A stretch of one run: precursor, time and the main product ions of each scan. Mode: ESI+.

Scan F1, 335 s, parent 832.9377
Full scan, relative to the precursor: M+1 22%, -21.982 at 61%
104.993;2.9  128.959;5.1  269.012;2.9  292.972;2.2  422.905;2.9  504.910;17.8  586.913;49.3  622.856;2.2  627.917;4.1  666.849;2.2  668.930;100.0  709.930;16.8  710.432;3.7  750.932;40.0  791.937;2.2

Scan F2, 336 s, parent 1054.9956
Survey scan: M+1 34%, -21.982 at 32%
269.005;8.7  562.962;4.8  586.916;6.3  644.966;6.9  668.927;8.6  726.964;16.7  750.947;8.1  808.962;28.1  849.981;6.5  890.982;97.4  891.490;3.8  931.979;18.1  932.485;4.7  972.995;100.0  973.486;9.9  984.470;3.8  1013.985;8.9  1054.999;27.1

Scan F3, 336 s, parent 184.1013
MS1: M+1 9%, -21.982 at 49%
42.912;21.4  44.052;21.4  53.995;21.4  56.958;21.4  57.916;21.4  58.063;21.4  58.950;21.4  59.984;21.4  65.950;21.4  71.952;21.4  77.876;21.4  83.004;21.4  86.031;21.4  88.078;21.4  96.082;25.0  98.989;25.0  102.094;100.0  125.027;50.0

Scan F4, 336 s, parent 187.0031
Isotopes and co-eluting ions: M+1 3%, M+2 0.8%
104.996;100.0

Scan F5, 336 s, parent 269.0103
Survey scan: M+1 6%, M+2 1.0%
104.996;100.0

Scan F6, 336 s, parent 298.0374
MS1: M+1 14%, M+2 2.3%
104.994;100.0  134.022;89.1

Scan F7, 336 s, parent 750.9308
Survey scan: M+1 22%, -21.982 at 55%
128.959;13.3  146.931;2.3  187.004;2.3  250.954;5.8  269.012;3.5  292.972;6.3  332.965;4.6  340.895;4.6  398.934;2.3  414.968;2.3  422.902;13.9  504.906;100.0  545.923;3.5  586.909;91.0  590.807;2.3  627.919;4.6  628.434;2.3  668.930;29.0

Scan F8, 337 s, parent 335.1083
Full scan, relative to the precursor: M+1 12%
117.107;13.6  128.957;27.2  130.095;13.6  130.968;13.6  155.038;13.6  203.061;100.0  211.114;11.7  214.237;11.7  220.994;11.7  225.160;11.7  229.189;11.7  232.876;11.7  236.149;11.7  245.072;13.6  268.042;13.6  308.880;13.6  317.092;27.2  317.972;13.6

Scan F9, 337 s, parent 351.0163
104.996;100.0  187.002;9.8

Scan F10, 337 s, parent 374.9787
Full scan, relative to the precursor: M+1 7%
104.996;7.3  128.957;100.0

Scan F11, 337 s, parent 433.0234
104.996;100.0  128.957;5.4  187.002;89.2  269.007;4.2

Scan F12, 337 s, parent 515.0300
104.994;25.1  187.002;97.5  269.009;100.0

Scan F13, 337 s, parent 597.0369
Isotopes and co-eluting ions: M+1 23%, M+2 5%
104.994;6.1  187.002;15.7  269.009;100.0  351.021;3.3  433.019;5.4

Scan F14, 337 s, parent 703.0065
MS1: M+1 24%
128.954;14.2  292.972;100.0  374.979;52.1  422.899;2.7  456.989;47.9  504.909;4.0  538.997;22.4  620.991;2.4

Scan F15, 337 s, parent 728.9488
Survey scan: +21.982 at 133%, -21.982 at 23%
104.993;6.1  128.957;48.5  187.002;6.1  292.969;82.9  316.932;9.1  356.930;9.1  374.977;29.2  422.905;21.5  438.929;40.8  456.980;24.6  504.903;76.2  520.938;58.9  538.997;12.1  564.954;15.1  586.912;100.0  602.954;29.0  605.812;9.1  668.915;23.4

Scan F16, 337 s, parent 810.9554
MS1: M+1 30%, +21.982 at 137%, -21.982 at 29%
128.956;8.3  316.932;5.0  438.938;10.7  480.942;5.0  504.919;17.1  520.941;18.0  564.950;5.0  586.926;54.8  602.934;29.6  605.819;5.0  646.973;8.3  658.812;5.0  668.919;100.0  684.963;16.5  687.824;8.3  728.821;8.3  728.973;6.6  750.935;24.2

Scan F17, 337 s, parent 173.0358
41.042;85.7  42.000;85.7  42.955;85.7  46.036;85.7  46.990;85.7  49.979;85.7  55.058;85.7  56.035;85.7  57.890;85.7  63.985;85.7  66.925;85.7  68.992;85.7  70.067;85.7  71.020;85.7  120.857;100.0  147.897;100.0  163.129;100.0  173.035;100.0

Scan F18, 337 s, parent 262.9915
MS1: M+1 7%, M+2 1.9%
45.044;10.0  104.997;100.0  108.856;10.0  142.975;11.7  175.787;11.7  177.912;10.0  179.221;10.0  181.102;10.0  183.847;10.0  187.131;10.0  187.982;10.0  188.831;10.0  195.222;10.0  199.971;10.0  200.964;11.7  207.754;10.0  236.772;11.7  248.833;11.7

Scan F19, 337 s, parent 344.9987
73.089;2.8  96.115;2.8  104.993;100.0  113.940;2.8  128.957;5.6  141.989;8.3  163.005;2.8  180.986;8.3  183.112;2.8  185.164;2.8  224.895;2.4  225.156;2.4  239.005;2.8  247.040;2.4  262.180;2.8  262.993;8.3  266.889;2.8  297.839;2.8

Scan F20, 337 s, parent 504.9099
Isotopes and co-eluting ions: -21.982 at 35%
128.954;24.1  164.032;2.7  234.927;28.3  274.924;5.3  316.933;5.3  339.855;2.7  340.895;100.0  358.903;2.7  361.007;2.7  382.999;5.3  422.896;19.0

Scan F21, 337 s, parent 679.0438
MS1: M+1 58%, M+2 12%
101.130;2.6  102.086;2.6  120.003;5.3  128.954;21.4  134.034;2.6  164.030;2.6  187.000;7.9  269.010;100.0  274.913;2.6  275.085;2.6  316.935;10.6  351.016;18.3  356.936;10.6  398.946;7.9  433.025;64.3  438.947;5.3  446.867;7.9  515.030;21.9

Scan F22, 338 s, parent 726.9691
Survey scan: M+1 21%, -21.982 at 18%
128.956;7.7  134.025;3.1  164.039;3.1  269.007;6.2  316.930;19.8  398.934;38.7  433.019;6.2  480.942;100.0  562.948;51.8  612.329;3.1  644.966;15.4  679.307;3.1

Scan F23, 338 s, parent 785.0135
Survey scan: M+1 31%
128.959;11.6  289.913;2.9  292.020;2.9  292.842;2.9  292.972;52.5  316.938;2.9  370.335;2.9  374.985;39.9  398.946;5.8  456.977;75.8  480.948;14.5  482.577;2.9  538.977;100.0  562.955;8.7  621.008;44.6  644.963;5.8  703.004;16.7  731.784;8.7

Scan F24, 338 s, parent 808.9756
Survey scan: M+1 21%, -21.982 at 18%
128.961;4.5  164.037;4.5  292.972;4.5  316.928;6.8  374.969;4.5  398.937;12.3  456.989;9.0  480.951;26.5  538.997;6.8  562.948;69.6  572.814;4.5  605.815;4.5  621.001;4.5  625.802;4.5  640.932;4.5  644.966;100.0  654.329;4.5  726.956;31.7

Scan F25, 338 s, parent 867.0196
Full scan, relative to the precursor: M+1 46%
128.957;21.9  276.179;14.6  374.988;14.6  398.946;14.6  456.992;29.2  480.951;14.6  538.984;100.0  562.955;21.9  621.001;68.4  625.826;14.6  640.936;14.6  642.901;14.6  644.970;21.9  654.333;14.6  703.015;74.8  714.318;21.9  785.007;36.4  804.778;21.9

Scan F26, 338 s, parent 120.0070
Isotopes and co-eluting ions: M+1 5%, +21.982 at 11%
43.019;4.6  46.034;3.4  53.015;2.3  56.052;100.0  57.035;15.8  58.067;34.5  59.076;18.2  60.084;3.4  74.062;21.7  84.047;2.3  85.101;2.3  102.094;22.4

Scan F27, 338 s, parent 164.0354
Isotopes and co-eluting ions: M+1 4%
43.020;2.3  56.050;2.3  60.081;3.1  62.983;100.0  74.062;2.3  87.032;2.3  102.093;3.1  105.046;4.6  120.004;3.1

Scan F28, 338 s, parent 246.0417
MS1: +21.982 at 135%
62.983;60.4  120.007;100.0  164.035;52.9

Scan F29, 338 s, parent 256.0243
62.984;100.0  112.936;20.0  120.010;60.0  132.008;20.0  134.019;100.0  156.011;40.0  164.032;100.0  174.047;20.0  175.070;17.1  176.981;17.1  177.204;17.1  178.946;17.1  179.980;17.1  184.142;17.1  185.028;17.1  186.962;17.1  189.014;17.1  189.788;17.1

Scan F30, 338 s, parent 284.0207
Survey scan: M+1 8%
120.007;100.0

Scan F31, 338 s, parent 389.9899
128.956;100.0

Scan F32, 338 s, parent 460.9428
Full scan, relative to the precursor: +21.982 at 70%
87.962;6.1  128.957;84.9  214.061;6.1  234.924;100.0  236.923;12.2  250.950;6.1  252.935;6.1  274.920;82.6  313.089;6.1  316.925;84.5  318.932;6.1  335.035;6.1  348.398;6.1  354.924;6.1  356.909;6.1  366.429;6.1  402.076;6.1  454.916;6.1

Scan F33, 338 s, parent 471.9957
75.948;3.4  87.957;3.4  128.956;100.0  145.989;3.4  156.044;3.4  158.087;3.4  187.220;3.4  225.977;3.4  234.931;6.8  273.905;3.4  274.915;3.4  278.088;3.4  278.977;3.4  282.141;3.4  290.885;3.4  292.080;3.4  292.977;6.8  307.992;17.1

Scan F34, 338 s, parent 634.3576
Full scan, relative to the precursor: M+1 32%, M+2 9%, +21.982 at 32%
120.007;0.7  128.956;1.6  398.230;0.9  468.967;0.7  473.271;0.9  552.821;1.8  604.336;0.7  632.407;0.7  634.353;100.0

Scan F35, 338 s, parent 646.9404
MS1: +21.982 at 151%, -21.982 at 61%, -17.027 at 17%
120.004;2.6  128.957;2.6  164.033;2.6  316.933;2.6  356.925;7.9  371.927;2.6  422.908;7.3  438.929;10.8  442.978;3.9  447.370;2.6  478.907;2.6  482.997;2.6  504.910;7.9  520.957;3.9  528.736;2.6  552.841;2.6  604.350;2.6  634.360;100.0

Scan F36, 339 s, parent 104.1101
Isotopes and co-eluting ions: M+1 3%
42.011;3.0  43.045;3.0  44.050;40.0  45.035;45.2  45.968;2.6  47.003;2.6  48.017;2.6  48.975;2.6  54.997;2.6  57.898;2.6  58.068;64.4  59.074;9.0  59.907;3.0  60.084;100.0  60.926;2.6  62.983;2.6  64.093;2.6  104.111;9.0

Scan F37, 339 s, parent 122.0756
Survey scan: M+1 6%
42.036;100.0  52.023;3.1  54.033;20.9  56.049;3.1  60.082;2.1  78.035;2.1  80.050;6.6  81.046;31.8  93.044;2.1  122.078;2.1

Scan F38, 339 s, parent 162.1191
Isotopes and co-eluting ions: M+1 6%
41.040;3.6  43.019;91.4  44.050;7.6  45.058;4.4  57.034;18.7  58.066;16.1  59.074;10.1  60.083;96.6  61.030;3.2  85.032;100.0  102.093;61.2  103.041;79.0  162.117;15.3

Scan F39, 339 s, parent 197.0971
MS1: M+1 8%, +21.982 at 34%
43.018;8.0  57.034;16.1  58.065;29.0  59.074;16.1  60.082;100.0  70.959;8.0  81.046;12.1  85.030;88.3  95.048;4.0  102.094;95.3  103.042;81.5  113.085;8.0  122.051;4.0  124.087;4.0  132.960;4.0  137.074;4.0  152.072;12.1  162.113;31.6

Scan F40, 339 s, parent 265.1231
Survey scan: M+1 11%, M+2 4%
81.048;6.6  122.076;100.0  144.053;19.5

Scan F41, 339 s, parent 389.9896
81.045;6.8  122.074;100.0  128.959;32.8  144.051;22.9

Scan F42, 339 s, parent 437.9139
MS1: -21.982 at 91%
120.010;4.4  128.957;100.0  129.957;8.8  234.931;27.2  235.073;4.4  235.929;4.4  247.954;4.4  250.957;4.4  251.960;8.8  265.964;4.4  287.957;21.9  288.136;4.4  289.169;4.4  291.989;8.8  305.961;8.8  331.968;8.8  340.897;70.5  393.928;8.8

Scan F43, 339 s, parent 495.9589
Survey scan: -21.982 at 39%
46.970;5.0  107.845;5.0  120.012;5.0  128.956;61.2  234.925;40.7  263.988;14.9  269.997;10.0  287.947;10.0  291.984;14.9  308.002;10.0  316.938;66.2  329.964;76.8  331.945;100.0  340.895;14.9  347.981;14.9  352.022;10.0  374.001;14.9  413.939;10.0

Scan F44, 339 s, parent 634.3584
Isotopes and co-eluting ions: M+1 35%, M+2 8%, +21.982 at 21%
468.958;0.7  632.408;0.7  634.360;100.0

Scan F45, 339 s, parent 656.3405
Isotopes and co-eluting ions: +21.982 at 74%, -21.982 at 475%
120.006;1.3  128.957;2.5  164.028;1.3  377.201;1.3  398.227;1.3  437.902;1.3  453.954;1.3  468.930;1.3  477.890;1.3  491.260;1.9  534.949;1.3  614.310;1.3  634.356;61.5  639.329;1.3  654.355;1.3  656.341;100.0

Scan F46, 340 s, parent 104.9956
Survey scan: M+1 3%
40.912;50.0  43.014;42.8  45.065;42.8  45.900;42.8  46.040;42.8  46.997;42.8  50.015;42.8  52.925;42.8  53.955;42.8  54.995;50.0  59.064;50.0  60.082;100.0  61.080;100.0  65.000;42.8  66.938;42.8  68.922;42.8  70.022;50.0  72.986;50.0

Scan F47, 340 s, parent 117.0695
41.026;4.9  42.037;14.8  43.030;9.9  44.014;30.6  44.996;4.9  54.035;76.0  55.020;80.1  57.036;4.9  58.054;9.9  59.049;4.9  70.074;4.9  71.062;100.0  72.046;69.0  76.040;14.8  81.046;4.9  82.031;69.3  99.056;24.7  111.937;4.9

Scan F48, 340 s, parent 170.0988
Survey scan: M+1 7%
56.050;11.9  67.043;2.9  68.051;10.3  81.046;12.7  83.062;66.0  93.046;3.0  95.063;3.0  96.071;26.6  97.078;18.4  109.079;15.7  124.092;100.0  125.074;3.0

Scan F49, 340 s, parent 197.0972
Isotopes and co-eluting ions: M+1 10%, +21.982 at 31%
56.052;11.4  68.049;17.1  70.067;5.7  72.934;5.7  75.049;5.7  81.046;22.8  83.064;32.4  96.077;11.4  97.081;11.4  105.035;5.7  109.079;17.1  114.940;5.7  122.074;11.4  124.094;100.0  129.869;5.7  138.078;5.7  142.952;5.7  152.074;11.4

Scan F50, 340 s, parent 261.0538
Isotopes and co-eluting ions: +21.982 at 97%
44.050;7.4  62.984;37.2  84.047;14.9  86.096;29.7  98.979;7.4  114.928;7.4  120.007;80.0  158.096;7.4  164.037;100.0  173.993;14.9  174.987;6.4  175.945;7.4  176.811;6.4  177.002;6.4  186.999;6.4  187.820;6.4  189.236;6.4  193.852;6.4

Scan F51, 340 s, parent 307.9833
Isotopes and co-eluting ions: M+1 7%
84.965;2.2  128.956;100.0

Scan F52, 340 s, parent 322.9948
84.963;4.6  104.996;6.9  112.122;2.3  117.939;2.3  120.007;2.3  128.957;100.0  129.861;2.3  162.119;2.3  164.032;2.3  168.150;2.3  173.046;2.3  178.122;2.3  191.050;11.5  220.124;4.6  226.058;2.3  238.026;2.3  241.040;2.3  266.134;2.3

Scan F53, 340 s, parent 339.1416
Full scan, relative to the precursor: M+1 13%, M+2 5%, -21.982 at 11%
62.982;7.7  105.896;3.8  120.007;19.3  128.954;7.7  141.991;3.8  159.994;3.8  173.036;7.7  174.014;3.8  185.061;11.5  195.010;7.7  205.061;7.7  205.228;3.8  208.111;3.8  252.107;15.4  282.125;31.4  309.130;45.1  321.140;7.7  339.146;100.0

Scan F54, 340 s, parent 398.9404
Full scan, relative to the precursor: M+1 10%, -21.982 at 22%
52.986;7.0  53.994;7.0  59.080;7.0  74.027;7.0  97.030;28.1  102.056;35.1  120.006;14.1  128.957;100.0  136.069;55.7  141.994;7.0  144.933;7.0  150.088;7.0  234.931;63.5  250.103;83.0  282.120;14.1  309.118;21.1  316.940;14.1  339.143;59.7

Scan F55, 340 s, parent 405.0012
45.920;4.8  57.069;4.8  98.021;4.8  102.058;9.6  106.034;4.8  128.956;100.0  130.167;4.8  136.070;4.8  144.012;4.8  163.067;9.6  189.070;4.8  203.009;4.8  214.135;4.8  217.057;4.8  250.109;14.5  264.063;9.6  331.111;9.6  344.099;9.6

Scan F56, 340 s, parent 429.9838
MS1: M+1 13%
58.011;7.5  66.930;7.5  70.067;7.5  96.098;7.5  128.956;100.0  129.968;7.5  144.933;15.0  185.091;7.5  234.929;15.0  235.940;7.5  247.951;7.5  250.957;7.5  256.097;7.5  265.978;22.6  292.131;7.5  304.034;7.5  307.960;7.5  412.176;15.0

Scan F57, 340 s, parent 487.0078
87.918;7.3  116.866;7.3  120.009;7.3  128.956;100.0  168.010;7.3  185.914;7.3  197.043;7.3  215.059;7.3  243.048;14.5  244.204;7.3  248.078;7.3  307.980;14.5  322.983;14.5  323.906;7.3  331.932;7.3  380.887;36.3  430.184;21.8  446.859;21.8

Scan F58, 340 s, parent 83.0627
42.035;100.0  43.026;2.2  56.052;4.3  61.973;2.2  66.036;4.3  83.063;4.3

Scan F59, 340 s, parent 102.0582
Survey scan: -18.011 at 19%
41.041;28.4  41.910;2.8  42.038;13.3  43.055;13.3  43.990;2.8  44.982;2.8  46.025;3.3  49.064;2.8  49.914;2.8  53.010;2.8  54.013;2.8  56.050;33.4  57.037;6.6  58.066;100.0  59.075;10.0  62.004;2.8  63.022;2.8  65.891;2.8

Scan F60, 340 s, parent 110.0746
40.020;21.4  40.947;21.4  42.033;21.4  43.047;25.0  48.928;21.4  49.946;25.0  50.917;21.4  51.069;21.4  54.040;25.0  55.043;21.4  56.050;100.0  58.046;25.0  58.918;21.4  66.034;50.0  72.027;25.0  81.049;25.0  83.063;75.0  93.044;50.0

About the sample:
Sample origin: Homo sapiens
Instrument: ABI Sciex 6600 TripleTOF
Genotype: YEATS5 knockdown
Strain: MCF-7
Material: breast cancer cells
Sample: chromatography: Reversed phase; ACQUITY UPLC BEH Amide (100 x 2.1mm,1.7um); sample source: MCF-7 cell
Dataset: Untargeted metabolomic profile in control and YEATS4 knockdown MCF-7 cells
